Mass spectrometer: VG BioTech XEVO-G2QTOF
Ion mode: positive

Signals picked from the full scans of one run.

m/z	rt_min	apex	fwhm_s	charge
96.959	1.60	1.4e2	3	-
135.944	1.62	2.3e2	6	-
163.937	1.62	2.3e2	2	-
246.104	1.62	1.6e2	5	-
182.983	1.62	1.6e2	2	-
157.013	1.63	3.0e2	4	-
346.130	1.65	1.6e2	3	-
344.090	1.65	6.9e2	7	-
151.034	1.65	2.1e2	3	-
230.135	1.65	1.6e2	1	-
130.966	1.65	5.4e2	15	-
211.063	1.65	3.8e2	7	-
232.154	1.65	3.6e2	8	-
277.063	1.65	2.0e2	7	-
111.080	1.65	1.8e2	4	-
110.009	1.65	1.6e2	9	-
184.984	1.65	1.3e2	8	-
186.075	1.65	1.2e2	6	-
241.153	1.68	5.2e2	8	-
186.955	1.68	4.3e2	3	-
381.076	1.68	2.0e2	8	-
128.950	1.69	3.9e2	19	-
85.026	1.69	2.0e2	4	-
202.951	1.70	2.4e2	8	-
153.040	1.70	2.1e2	5	-
130.123	1.71	1.5e2	6	-
140.106	1.71	1.3e2	1	-
130.050	1.71	2.9e2	9	-
127.039	1.72	3.3e2	5	-
263.073	1.72	2.5e2	8	-
113.964	1.72	2.4e2	3	-
144.128	1.72	1.9e2	6	-
130.045	1.72	1.7e2	4	-
182.083	1.73	3.9e2	2	-
321.215	1.73	2.7e2	2	-
174.110	1.73	2.3e2	7	-
293.024	1.73	2.1e2	5	-
202.947	1.73	1.7e2	10	-
152.059	1.73	1.7e2	3	-
333.049	1.73	1.6e2	2	-
